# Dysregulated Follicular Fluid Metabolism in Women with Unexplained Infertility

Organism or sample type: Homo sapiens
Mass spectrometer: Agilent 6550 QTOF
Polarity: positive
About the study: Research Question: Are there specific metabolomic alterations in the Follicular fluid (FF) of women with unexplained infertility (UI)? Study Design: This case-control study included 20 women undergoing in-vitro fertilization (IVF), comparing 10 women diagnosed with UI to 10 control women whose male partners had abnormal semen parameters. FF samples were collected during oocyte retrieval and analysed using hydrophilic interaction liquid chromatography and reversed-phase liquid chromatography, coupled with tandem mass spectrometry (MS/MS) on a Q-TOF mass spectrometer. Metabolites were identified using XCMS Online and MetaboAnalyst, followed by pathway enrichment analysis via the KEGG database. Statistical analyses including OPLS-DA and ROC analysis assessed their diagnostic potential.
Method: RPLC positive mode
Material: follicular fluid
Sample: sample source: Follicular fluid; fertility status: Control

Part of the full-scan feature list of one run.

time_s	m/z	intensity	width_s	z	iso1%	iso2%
548	528.3177	1.0e4	29	2	40	-
548	634.4468	5.0e3	28	-	-	-
548	327.3340	4.1e3	26	-	-	-
548	641.4425	3.8e3	21	-	-	-
548	337.3266	3.3e3	29	-	-	-
548	283.1736	3.0e3	50	-	-	-
548	507.8228	2.5e3	23	-	-	-
553	282.2197	1.1e4	36	-	-	-
553	752.5094	9.0e3	28	1	45	-
553	735.4831	5.4e3	23	-	-	-
553	389.2635	4.7e3	30	-	-	-
553	287.2346	4.3e3	64	-	-	-
553	319.1921	4.1e3	31	-	-	-
553	702.4957	4.1e3	20	-	-	-
553	264.2380	3.9e3	83	-	-	-
553	412.3370	3.8e3	25	-	-	-
553	617.4207	3.7e3	25	-	-	-
553	369.2954	3.2e3	50	-	-	-
553	684.3394	3.1e3	17	-	-	-
553	685.4688	3.0e3	18	-	-	-
553	585.3396	2.7e3	21	-	-	-
553	347.2547	2.6e3	37	-	-	-
556	530.3481	9.6e3	50	-	-	-
556	352.3177	8.6e3	31	-	-	-
556	304.2589	7.9e3	23	-	-	-
556	349.2709	7.7e3	43	-	-	-
556	592.3334	5.9e3	35	1	44	-
556	580.2883	5.8e3	51	-	-	-
556	331.2798	5.2e3	14	-	-	-
556	353.3190	4.6e3	27	-	-	-
556	327.2263	4.0e3	24	-	-	-
556	634.2335	3.7e3	46	-	-	-
556	596.2736	3.6e3	21	-	-	-
556	477.3154	3.1e3	67	-	-	-
556	175.1469	3.0e3	43	-	-	-
556	280.6531	2.9e3	17	-	-	-
556	636.2329	2.8e3	41	-	-	-
556	539.4112	2.8e3	26	-	-	-
556	644.4885	2.7e3	18	-	-	-
556	356.3491	2.7e3	30	-	-	-
559	232.0739	1.3e4	34	-	-	-
559	379.2780	1.2e4	31	1	25	-
559	384.1905	8.1e3	27	-	-	-
559	339.2864	7.7e3	28	-	-	-
559	357.2952	7.1e3	25	-	-	-
559	602.2902	6.0e3	37	-	-	-
559	678.4726	5.8e3	30	-	-	-
559	560.3074	4.7e3	31	-	-	-
559	204.0790	4.3e3	25	-	-	-
559	661.4467	3.3e3	17	-	-	-
559	581.2991	3.2e3	36	-	-	-
559	161.0588	3.0e3	59	-	-	-
559	501.3143	2.8e3	24	-	-	-
563	249.1833	1.3e4	55	-	-	-
563	337.2129	1.1e4	35	1	29	-
563	329.2447	1.1e4	31	1	25	-
563	375.2868	1.0e4	26	-	-	-
563	503.3286	1.0e4	67	-	-	-
563	251.0453	7.3e3	27	-	-	-
563	357.2766	7.2e3	35	-	-	-
563	414.3520	6.9e3	27	-	-	-
563	532.3349	6.1e3	31	-	-	-
563	698.3533	5.9e3	41	-	-	-
563	796.5347	5.7e3	28	-	-	-
563	570.4427	5.1e3	27	-	-	-
563	722.4986	5.0e3	31	-	-	-
563	240.2666	5.0e3	27	-	-	-
563	617.4627	4.8e3	17	-	-	-
563	402.3501	4.7e3	30	-	-	-
563	351.2292	4.6e3	12	-	-	-
563	335.2544	3.9e3	28	-	-	-
563	594.3546	3.5e3	23	-	-	-
563	433.2890	3.4e3	20	-	-	-
563	247.1670	3.4e3	17	-	-	-
563	408.3090	3.4e3	37	-	-	-
563	411.2818	3.3e3	23	-	-	-
563	346.2741	3.3e3	12	-	-	-
563	413.2637	3.2e3	12	-	-	-
563	255.2293	3.0e3	47	-	-	-
563	267.1949	3.0e3	16	-	-	-
563	444.3729	2.8e3	21	-	-	-
563	658.5010	2.7e3	20	-	-	-
566	354.3337	9.5e3	36	-	-	-
566	456.3634	8.9e3	37	-	-	-
566	485.3203	8.5e3	36	1	34	-
566	439.3495	7.9e3	46	-	-	-
566	238.2514	7.7e3	24	-	-	-
566	307.2609	7.6e3	41	-	-	-
566	221.1520	7.2e3	55	-	-	-
566	247.2404	6.7e3	48	-	-	-
566	529.3455	6.0e3	46	-	-	-
566	459.3038	5.8e3	35	-	-	-
566	417.2949	5.7e3	30	-	-	-
566	504.3041	5.4e3	16	-	-	-
566	296.2925	5.4e3	61	-	-	-
566	353.2380	5.0e3	23	-	-	-
566	306.2744	4.8e3	20	-	-	-
566	443.2318	4.6e3	34	-	-	-
566	425.3021	4.0e3	24	-	-	-
566	614.4719	3.7e3	23	-	-	-
566	399.3904	3.5e3	33	-	-	-
566	288.2662	3.3e3	24	-	-	-
566	327.2006	3.0e3	94	-	-	-
566	381.2030	2.7e3	16	-	-	-
566	308.2928	2.6e3	16	-	-	-
566	285.3307	2.3e3	13	-	-	-
569	379.2490	9.5e3	20	1	35	-
569	331.2613	8.9e3	61	-	-	-
569	409.3284	5.6e3	20	-	-	-
569	432.4005	5.2e3	24	-	-	-
569	460.3910	4.9e3	30	-	-	-
569	365.2667	3.3e3	26	-	-	-
569	401.3008	3.1e3	34	-	-	-
573	553.4176	8.3e3	68	-	-	-
573	440.3677	7.4e3	35	-	-	-
573	358.3650	6.9e3	27	-	-	-
573	247.1058	6.4e3	46	-	-	-
573	328.3183	5.6e3	26	-	-	-
573	473.3215	5.1e3	17	-	-	-
573	532.3682	5.0e3	51	-	-	-
573	766.5248	4.3e3	16	-	-	-
573	372.3433	3.4e3	14	-	-	-
573	408.3572	3.1e3	36	-	-	-
573	471.3059	3.0e3	13	-	-	-
573	389.3014	2.8e3	24	-	-	-
576	458.3790	9.8e3	36	-	-	-
576	360.2917	9.7e3	36	-	-	-
576	441.3601	6.9e3	36	-	-	-
576	403.3173	6.1e3	49	-	-	-
576	436.3947	3.9e3	35	-	-	-
576	730.2642	3.8e3	16	-	-	-
576	355.3330	3.8e3	23	-	-	-
576	428.3179	3.5e3	43	-	-	-
576	608.3178	3.2e3	14	-	-	-
579	516.4219	1.3e4	26	-	-	-
579	428.3703	9.9e3	29	-	-	-
579	562.3229	9.3e3	31	-	-	-
579	452.3763	7.8e3	49	-	-	-
579	598.2897	6.5e3	29	-	-	-
579	161.1162	5.2e3	13	-	-	-
579	572.4463	4.8e3	47	-	-	-
579	361.3009	4.7e3	23	-	-	-
579	351.2852	4.5e3	30	-	-	-
579	543.3385	4.4e3	16	-	-	-
579	613.2552	4.3e3	20	-	-	-
579	732.2615	4.1e3	16	-	-	-
579	113.1064	4.0e3	30	-	-	-
579	385.3063	3.6e3	36	-	-	-
579	664.2635	3.2e3	16	-	-	-
579	355.2580	3.0e3	16	-	-	-
583	341.3028	1.3e4	39	-	-	-
583	333.2765	1.3e4	35	1	29	-
583	472.3956	1.2e4	35	-	-	-
583	531.3615	1.2e4	50	-	-	-
583	475.3362	1.1e4	31	-	-	-
583	487.2767	1.1e4	32	-	-	-
583	596.4479	8.5e3	39	1	50	-
583	433.3273	8.3e3	39	-	-	-
583	453.3555	8.0e3	26	-	-	-
583	318.3131	6.5e3	29	-	-	-
583	355.3651	6.3e3	20	-	-	-
583	332.2890	5.8e3	26	-	-	-
583	662.2646	4.8e3	23	-	-	-
583	334.3075	4.3e3	16	-	-	-
583	518.4342	4.2e3	16	-	-	-
583	555.3613	4.1e3	23	-	-	-
583	656.2482	3.4e3	13	-	-	-
583	379.3150	3.1e3	23	-	-	-
586	534.4065	1.2e4	39	-	-	-
586	401.3391	1.2e4	81	1	41	-
586	466.3838	1.2e4	48	-	-	-
586	381.2953	1.1e4	25	-	-	-
586	477.3516	8.3e3	29	1	48	-
586	454.3852	7.0e3	25	-	-	-
586	443.3114	5.7e3	39	-	-	-
586	363.3212	5.2e3	63	-	-	-
586	398.3572	5.1e3	29	-	-	-
586	293.2446	4.7e3	58	-	-	-
586	427.3163	4.7e3	46	-	-	-
586	446.4151	4.6e3	16	-	-	-
586	293.2820	4.6e3	19	-	-	-
586	365.3380	4.4e3	19	-	-	-
586	373.3057	3.6e3	26	-	-	-
586	594.4318	3.5e3	30	-	-	-
589	445.3271	1.3e4	47	1	34	-
589	405.3329	1.2e4	34	-	-	-
589	542.4374	1.2e4	25	1	34	-
589	423.3374	1.1e4	19	-	-	-
589	442.3842	1.1e4	17	-	-	-
589	365.3001	1.1e4	21	-	-	-
589	460.4319	1.0e4	17	-	-	-
589	417.3326	9.6e3	106	1	36	-
589	387.3233	8.0e3	55	-	-	-
589	455.3629	7.5e3	17	-	-	-
589	404.3614	5.7e3	26	-	-	-
589	375.3221	5.6e3	47	-	-	-
589	575.3886	4.9e3	50	-	-	-
589	393.3306	4.9e3	27	-	-	-
589	388.3748	4.7e3	11	-	-	-
589	411.3582	4.4e3	19	-	-	-
